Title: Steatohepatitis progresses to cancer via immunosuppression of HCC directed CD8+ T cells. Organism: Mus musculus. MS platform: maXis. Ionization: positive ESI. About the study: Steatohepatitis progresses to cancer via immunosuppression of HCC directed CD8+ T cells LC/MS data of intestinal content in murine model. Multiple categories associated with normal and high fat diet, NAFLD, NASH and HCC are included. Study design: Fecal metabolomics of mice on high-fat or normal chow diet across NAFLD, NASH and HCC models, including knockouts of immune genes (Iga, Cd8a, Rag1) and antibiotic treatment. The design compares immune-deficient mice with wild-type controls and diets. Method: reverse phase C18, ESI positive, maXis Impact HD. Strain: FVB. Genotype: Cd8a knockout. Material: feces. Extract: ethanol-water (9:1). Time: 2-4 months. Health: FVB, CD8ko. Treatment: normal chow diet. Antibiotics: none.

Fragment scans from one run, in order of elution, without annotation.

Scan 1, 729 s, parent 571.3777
strong (>30%): 571.378
medium (5-30%): 569.444 434.244 433.231 346.792 484.316 391.189 372.100 287.194 437.238 459.238 528.301 285.116 517.417

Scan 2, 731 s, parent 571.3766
strong (>30%): 571.374
medium (5-30%): 434.243 568.422 569.455 569.396 569.430 364.201 560.302 536.500 391.192 535.255 548.473 119.017 351.157

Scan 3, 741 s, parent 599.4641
strong (>30%): 599.464
medium (5-30%): 285.815 596.455 597.454 596.912 319.235 597.376
weak (<5%): 245.142 85.065 267.172 301.191 233.099 124.083 101.073

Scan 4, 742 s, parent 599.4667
strong (>30%): 599.466
medium (5-30%): 597.447 319.230
weak (<5%): 146.105 449.394 596.387 467.685 224.104 80.948 317.213 318.195 596.921 199.039 590.237

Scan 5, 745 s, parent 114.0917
strong (>30%): 114.091
medium (5-30%): 113.042 113.072
weak (<5%): 113.962

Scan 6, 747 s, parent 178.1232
strong (>30%): 178.125
medium (5-30%): 119.052
weak (<5%): 135.922

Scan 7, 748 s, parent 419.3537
strong (>30%): 153.056 419.349
medium (5-30%): 151.027 167.073 390.863 196.985
weak (<5%): 348.326 149.028 239.130 184.034 331.220 417.328 218.922 149.134

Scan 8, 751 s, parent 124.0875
strong (>30%): 124.087
weak (<5%): 83.062

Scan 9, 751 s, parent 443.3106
strong (>30%): 443.309
medium (5-30%): 104.992 441.343 441.286
weak (<5%): 420.811 123.121 105.997 208.889 184.889 336.957 253.190 171.122 377.209 147.120

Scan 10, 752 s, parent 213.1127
strong (>30%): 213.112
medium (5-30%): 132.069 131.036 124.938 130.087 197.084

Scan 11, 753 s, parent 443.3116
strong (>30%): 443.310
medium (5-30%): 104.992 383.288 413.061 346.214 308.935 83.051 441.309 204.961 400.241 254.139 133.976 167.178 317.000

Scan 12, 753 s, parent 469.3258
strong (>30%): 469.326
medium (5-30%): 466.533 104.993 467.385 284.812 467.549 467.454
weak (<5%): 379.315 97.098 466.379 132.084 250.889 285.815 203.039

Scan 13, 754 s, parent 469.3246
strong (>30%): 469.329
medium (5-30%): 104.991 466.547 226.958 285.821 177.013 318.875 467.540
weak (<5%): 205.201 430.408 451.389 162.998 201.117 220.956

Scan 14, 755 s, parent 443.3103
strong (>30%): 443.307
medium (5-30%): 441.309 188.989 104.993 324.805 119.092 301.189 166.017 315.090 184.892 426.166 196.070 112.123 425.255

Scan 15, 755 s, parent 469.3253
strong (>30%): 469.326
medium (5-30%): 466.534 467.536 104.993 302.823 334.920 123.005 379.794 466.348 411.359 207.098 407.378 162.904 409.294

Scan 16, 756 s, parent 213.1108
strong (>30%): 213.110
medium (5-30%): 130.087 131.001 100.073 133.075

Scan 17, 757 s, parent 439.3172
strong (>30%): 439.316
medium (5-30%): 173.022 119.085 180.148 258.959 365.174 313.256 274.942 348.791 397.348 424.399 213.013 346.785 371.821

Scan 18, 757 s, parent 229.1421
strong (>30%): 229.145
medium (5-30%): 186.982 136.039 163.910 149.072 189.116 184.889 187.985

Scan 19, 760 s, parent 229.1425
strong (>30%): 229.139
medium (5-30%): 186.980 175.088 80.949 138.908 147.074 184.896 209.981 119.979 142.994 148.084 163.962 154.053 201.135

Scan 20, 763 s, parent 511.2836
strong (>30%): 142.939 511.285
medium (5-30%): 509.220 279.242 469.340 508.351 186.151 416.895 443.299 123.119 214.084 504.278 235.024 337.657

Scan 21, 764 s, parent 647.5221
strong (>30%): 647.520
medium (5-30%): 644.486 645.497 232.908 365.264 264.847 348.259 509.467 645.351
weak (<5%): 630.519 237.105 317.212 627.512 363.242

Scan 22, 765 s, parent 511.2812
strong (>30%): 142.940
medium (5-30%): 511.275 188.041 422.186 225.050 409.077 288.129 203.048 155.978 468.320 493.355 359.667 472.375 288.703

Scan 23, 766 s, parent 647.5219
strong (>30%): 647.524
medium (5-30%): 645.511 644.500 645.453 365.267 254.957 509.455
weak (<5%): 644.458 365.214 364.267 237.946 282.833 466.295 579.268

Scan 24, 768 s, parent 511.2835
strong (>30%): 142.939
medium (5-30%): 144.934 511.278 508.550 195.059 489.823 407.818 509.397 509.543 309.800 336.806
weak (<5%): 388.116 160.946 232.997

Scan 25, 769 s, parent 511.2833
strong (>30%): 142.940
medium (5-30%): 508.544 511.277 95.089 160.952 204.992 509.276 509.347
weak (<5%): 424.804 143.941 348.223 334.123 377.262 281.248

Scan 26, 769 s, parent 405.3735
strong (>30%): 405.369
medium (5-30%): 403.359 137.059 177.099 85.100 314.246 111.040 252.133 112.044 131.085 219.062 297.257 364.924 203.177

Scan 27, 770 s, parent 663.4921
strong (>30%): 663.491
medium (5-30%): 523.472 576.464 661.458 660.494
weak (<5%): 660.536 457.322 577.458 524.476 369.251 347.254 296.299 404.266 661.552

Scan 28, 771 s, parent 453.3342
strong (>30%): 453.332 187.037
medium (5-30%): 205.048 188.040
weak (<5%): 201.085 104.996 251.163 394.134 450.366 451.314 388.789 437.340 451.236 223.084

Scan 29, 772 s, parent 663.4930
strong (>30%): 663.490
medium (5-30%): 523.477 421.273 369.241 576.457 660.487
weak (<5%): 347.254 387.254 661.471 661.443 661.514 435.279 422.262 233.175

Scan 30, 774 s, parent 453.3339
strong (>30%): 453.333 187.036
medium (5-30%): 188.039
weak (<5%): 205.047 451.189 284.816 80.950 451.359 384.072 242.849 305.026

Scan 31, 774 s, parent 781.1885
strong (>30%): 781.188
medium (5-30%): 779.527 777.589 768.495 375.188 329.252 750.498 427.524 540.901 336.062 371.100 766.395 777.647 779.438

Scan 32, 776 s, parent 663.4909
strong (>30%): 663.491
medium (5-30%): 523.471 661.516 524.485 661.477 334.241 136.063 421.269 225.233 660.504 463.345 555.603
weak (<5%): 384.754 660.552

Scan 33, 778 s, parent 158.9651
strong (>30%): 90.978
medium (5-30%): 146.974 117.962

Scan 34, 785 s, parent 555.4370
strong (>30%): 555.441 142.939
medium (5-30%): 511.279 513.284 276.134 512.283 143.944 190.901 124.094 254.271 284.298 513.011 553.337 187.069

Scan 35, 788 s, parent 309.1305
strong (>30%): 309.134
medium (5-30%): 161.141 206.067 252.185 280.908 307.185 238.897 242.898 251.198

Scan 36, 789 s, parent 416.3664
strong (>30%): 151.077 416.367 191.107
medium (5-30%): 152.079 150.065 80.947 177.089 95.084 414.258 90.975 123.081 149.021 348.217 192.112

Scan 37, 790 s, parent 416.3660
strong (>30%): 416.363 151.078
medium (5-30%): 191.107 414.262 342.182 297.278 215.036 123.039 107.967 195.128 137.059 355.197 170.095 176.078

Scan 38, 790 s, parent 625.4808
strong (>30%): 625.482
medium (5-30%): 623.462 347.256 623.562 622.459 101.070 342.222 257.063 325.245 622.690 484.426 623.191 215.183 622.418

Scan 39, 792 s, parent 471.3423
strong (>30%): 471.343
medium (5-30%): 104.991
weak (<5%): 411.318 119.008 185.890 80.949 429.316 469.294 469.361 410.959 204.142 449.996 469.411 466.859

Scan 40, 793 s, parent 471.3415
strong (>30%): 471.342
medium (5-30%): 104.992
weak (<5%): 469.344 469.263 228.945 411.316 454.283 123.003 193.142 398.301 119.010 191.901 298.819 454.352

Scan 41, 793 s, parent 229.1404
strong (>30%): 229.141
medium (5-30%): 145.956 204.999 166.985 101.057 182.899 186.987 184.850 119.972 187.990 113.955 184.875
weak (<5%): 116.953 150.061

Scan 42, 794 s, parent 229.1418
strong (>30%): 229.140
medium (5-30%): 148.087 158.964 184.870 211.128 170.019 189.111 119.983 168.072
weak (<5%): 163.963

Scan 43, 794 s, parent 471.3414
strong (>30%): 471.346
medium (5-30%): 104.995 424.730 133.998
weak (<5%): 469.323 233.076 381.805 412.329 311.738 369.280 117.072 426.744 269.995 411.318

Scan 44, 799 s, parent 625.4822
strong (>30%): 625.476
medium (5-30%): 345.235 622.439 317.208 623.458 346.239
weak (<5%): 322.196 308.825 347.256 223.130 623.174 205.099 622.664 226.957

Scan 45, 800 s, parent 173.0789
strong (>30%): 173.079
medium (5-30%): 169.952 130.060 128.145

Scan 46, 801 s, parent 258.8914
strong (>30%): 90.976
medium (5-30%): 163.117 191.086 244.911 148.089 236.887 257.114 214.110 213.098 153.126 205.146 238.003

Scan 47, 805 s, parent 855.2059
strong (>30%): 855.203
medium (5-30%): 357.070 355.081 447.120
weak (<5%): 226.949 429.102 811.334 840.745 448.126 812.433 851.577 852.269 189.112 851.636

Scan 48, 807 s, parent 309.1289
strong (>30%): 309.132
medium (5-30%): 307.149 207.105 211.113 252.870 275.138 220.098 263.861

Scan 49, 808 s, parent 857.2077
strong (>30%): 855.212 857.210
medium (5-30%): 788.543 804.754 852.832
weak (<5%): 132.906 837.091 855.105 519.136 792.258 108.046 854.964 821.601 761.767

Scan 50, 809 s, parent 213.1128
strong (>30%): 213.114
medium (5-30%): 103.053 184.063

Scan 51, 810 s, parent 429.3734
strong (>30%): 429.378 165.091 90.975
medium (5-30%): 427.302 205.128 177.092 247.163 167.100 83.088 427.405 163.151 173.099 303.228 338.959

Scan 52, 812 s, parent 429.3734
strong (>30%): 429.369 165.090
medium (5-30%): 164.084 427.303 177.092 226.950 191.107 90.977 149.098 205.123 137.095 177.124 166.093
weak (<5%): 233.154

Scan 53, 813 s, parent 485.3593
strong (>30%): 485.357
medium (5-30%): 119.008 293.182 320.845 483.259 90.976 148.937 469.225 80.950
weak (<5%): 415.216 426.330 118.993 421.850 445.295

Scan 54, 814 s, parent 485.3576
strong (>30%): 485.358
medium (5-30%): 430.376 233.223 425.336 411.311 119.009 200.946 444.984 483.018 137.020 317.158 284.807 104.981 352.796

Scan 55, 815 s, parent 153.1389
strong (>30%): 153.139
medium (5-30%): 152.118 153.120 152.086

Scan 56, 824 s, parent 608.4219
strong (>30%): 608.422 605.459
medium (5-30%): 606.531 606.458 282.313 606.560 284.116 485.691 352.808 520.578 195.134 263.157 352.886 447.725

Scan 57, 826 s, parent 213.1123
strong (>30%): 213.113
medium (5-30%): 212.234 212.206 213.234

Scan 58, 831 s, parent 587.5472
strong (>30%): 587.550
medium (5-30%): 576.431 188.107
weak (<5%): 225.130 354.017 571.527 134.998 481.228 175.030 542.506 174.091 320.972 577.433 80.946

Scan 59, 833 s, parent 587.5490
strong (>30%): 587.550 576.438
medium (5-30%): 585.563 217.145 548.408 577.220
weak (<5%): 577.443 202.126 268.098 299.263 218.925 162.052 281.910 354.883

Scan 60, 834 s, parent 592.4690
strong (>30%): 592.474 576.442
medium (5-30%): 577.443 590.476 202.127 589.556 589.509
weak (<5%): 532.410 548.396 589.372 216.142 590.532 217.148 547.309
